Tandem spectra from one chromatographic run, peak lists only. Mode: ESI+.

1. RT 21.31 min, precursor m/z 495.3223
{"data": [[90.9770, 5], [226.9515, 10], [311.2949, 9], [495.3215, 999]]}

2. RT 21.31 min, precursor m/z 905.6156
{"data": [[90.9767, 9], [226.9522, 6], [595.3278, 15], [667.3502, 5], [903.6010, 12], [905.6161, 999]]}

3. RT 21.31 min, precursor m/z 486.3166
{"data": [[226.9504, 6], [311.2952, 17], [486.3160, 999]]}

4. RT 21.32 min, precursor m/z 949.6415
{"data": [[639.3557, 18], [640.3590, 6], [711.3757, 8], [947.6298, 10], [949.6419, 999]]}

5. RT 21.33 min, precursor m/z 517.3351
{"data": [[311.2957, 9], [486.3163, 5], [517.3341, 999]]}

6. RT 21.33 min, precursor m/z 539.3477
{"data": [[311.2956, 7], [508.3288, 10], [539.3474, 999]]}

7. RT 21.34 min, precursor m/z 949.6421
{"data": [[639.3553, 18], [640.3592, 7], [711.3756, 8], [947.6284, 9], [949.6411, 999]]}

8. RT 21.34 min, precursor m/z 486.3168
{"data": [[311.2937, 7], [486.3162, 999]]}

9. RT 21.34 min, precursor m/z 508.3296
{"data": [[311.2947, 17], [465.2968, 21], [466.3004, 8], [508.3288, 999]]}

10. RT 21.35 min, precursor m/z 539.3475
{"data": [[311.2950, 9], [508.3279, 15], [508.8307, 7], [539.3467, 999]]}

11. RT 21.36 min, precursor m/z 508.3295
{"data": [[311.2946, 8], [465.2971, 41], [466.3005, 16], [467.3487, 7], [508.3287, 999]]}

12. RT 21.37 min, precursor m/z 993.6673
{"data": [[683.3802, 23], [684.3862, 7], [755.4021, 8], [991.6505, 9], [993.6685, 999]]}

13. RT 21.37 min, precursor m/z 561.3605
{"data": [[311.2947, 9], [530.3414, 38], [530.8439, 14], [561.3597, 999]]}

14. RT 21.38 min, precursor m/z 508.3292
{"data": [[465.2974, 75], [466.3006, 34], [467.3038, 7], [467.3488, 18], [468.3525, 6], [508.3289, 999]]}

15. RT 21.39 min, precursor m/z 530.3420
{"data": [[311.2937, 9], [465.2975, 13], [530.3417, 999]]}

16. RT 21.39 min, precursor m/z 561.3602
{"data": [[311.2957, 7], [530.3422, 34], [530.8439, 13], [561.3602, 999]]}

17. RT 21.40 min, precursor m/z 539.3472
{"data": [[90.9766, 29], [311.2929, 8], [508.3281, 17], [508.8303, 7], [539.3467, 999]]}

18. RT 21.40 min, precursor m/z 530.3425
{"data": [[337.3101, 5], [465.2990, 7], [530.3419, 999]]}

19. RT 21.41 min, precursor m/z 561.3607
{"data": [[311.2936, 7], [530.3423, 37], [530.8434, 15], [559.0150, 6], [561.3602, 999]]}

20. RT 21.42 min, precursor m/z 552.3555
{"data": [[311.2945, 15], [517.3321, 7], [549.8509, 18], [550.3526, 10], [550.8536, 5], [552.3546, 999]]}

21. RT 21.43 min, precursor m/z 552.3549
{"data": [[311.2943, 12], [337.3095, 6], [549.8511, 26], [550.3539, 11], [552.3552, 999]]}

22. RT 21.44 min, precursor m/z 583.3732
{"data": [[119.0858, 6], [311.2948, 9], [549.3504, 7], [552.3549, 57], [552.8564, 25], [559.0148, 7], [583.3730, 999]]}

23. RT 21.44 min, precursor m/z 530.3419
{"data": [[337.3091, 9], [527.8392, 14], [528.3416, 8], [530.3425, 999]]}

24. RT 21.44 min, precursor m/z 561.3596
{"data": [[311.2935, 10], [337.3126, 5], [527.3368, 6], [530.3419, 38], [530.8445, 17], [559.0139, 16], [559.3498, 11], [559.6848, 8], [561.3604, 999]]}

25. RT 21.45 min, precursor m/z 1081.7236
{"data": [[90.9768, 18], [226.9519, 23], [771.4341, 44], [771.5182, 12], [772.4350, 19], [843.5433, 12], [1079.7130, 62], [1081.7242, 999]]}

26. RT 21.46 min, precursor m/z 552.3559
{"data": [[337.3102, 7], [549.8511, 32], [550.3528, 15], [550.8541, 7], [552.3549, 999]]}

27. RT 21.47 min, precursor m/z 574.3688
{"data": [[311.2944, 10], [337.3107, 8], [539.3459, 7], [571.8642, 73], [572.3655, 33], [572.8681, 13], [574.3683, 999]]}

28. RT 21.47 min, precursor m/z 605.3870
{"data": [[90.9763, 16], [158.9644, 17], [226.9530, 12], [265.9623, 19], [571.3640, 19], [574.3690, 112], [574.8706, 58], [575.3724, 12], [605.3871, 999]]}

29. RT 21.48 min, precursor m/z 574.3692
{"data": [[311.2953, 6], [337.3102, 6], [571.8639, 24], [572.3671, 11], [572.8669, 8], [574.3681, 999]]}

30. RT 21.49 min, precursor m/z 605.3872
{"data": [[90.9769, 9], [129.9876, 7], [158.9640, 6], [226.9514, 12], [265.9626, 22], [574.3682, 116], [574.8708, 45], [575.3719, 11], [605.3867, 999]]}

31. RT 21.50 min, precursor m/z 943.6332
{"data": [[90.9764, 21], [226.9526, 27], [941.6512, 31], [943.6312, 999]]}

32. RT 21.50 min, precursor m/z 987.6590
{"data": [[90.9768, 35], [226.9506, 35], [705.4053, 22], [921.6100, 27], [985.6759, 79], [987.6584, 999]]}

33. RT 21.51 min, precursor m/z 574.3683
{"data": [[337.3111, 6], [571.8649, 7], [574.3683, 999]]}

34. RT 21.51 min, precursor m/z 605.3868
{"data": [[90.9767, 10], [129.9884, 8], [226.9522, 15], [265.9626, 25], [311.2935, 11], [574.3682, 105], [574.8701, 49], [575.3708, 8], [605.3865, 999]]}

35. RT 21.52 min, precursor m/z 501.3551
{"data": [[90.9766, 68], [158.9642, 72], [226.9517, 168], [501.3549, 999]]}

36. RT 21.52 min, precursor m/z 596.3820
{"data": [[561.3598, 8], [573.3559, 9], [573.6890, 17], [574.0236, 7], [593.8810, 6], [596.3820, 999]]}

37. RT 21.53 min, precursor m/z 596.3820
{"data": [[226.9531, 7], [573.3558, 11], [573.6896, 7], [596.3824, 999]]}

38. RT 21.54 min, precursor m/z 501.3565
{"data": [[90.9770, 54], [158.9642, 68], [226.9524, 153], [501.3550, 999]]}

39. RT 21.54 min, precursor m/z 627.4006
{"data": [[226.9516, 10], [596.3817, 172], [596.8817, 73], [597.3856, 16], [625.3977, 11], [625.4428, 12], [627.4005, 999]]}

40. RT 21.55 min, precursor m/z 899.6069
{"data": [[226.9522, 35], [833.5590, 31], [897.6277, 37], [899.6066, 999]]}

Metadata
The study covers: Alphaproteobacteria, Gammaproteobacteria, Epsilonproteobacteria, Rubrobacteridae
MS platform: maXis
Preparation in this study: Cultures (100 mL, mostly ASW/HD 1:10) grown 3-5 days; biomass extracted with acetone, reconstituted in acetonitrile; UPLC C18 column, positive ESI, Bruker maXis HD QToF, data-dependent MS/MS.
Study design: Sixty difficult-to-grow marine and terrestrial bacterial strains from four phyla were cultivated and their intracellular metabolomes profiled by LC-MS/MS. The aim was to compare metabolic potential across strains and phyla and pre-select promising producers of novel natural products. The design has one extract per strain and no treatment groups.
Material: bacterial cells
Method: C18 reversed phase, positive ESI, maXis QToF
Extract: acetone extract of biomass
Title: A metabolomics toolbox to assess and compare the metabolic potential of unexplored recalcitrant bacteria
Keywords: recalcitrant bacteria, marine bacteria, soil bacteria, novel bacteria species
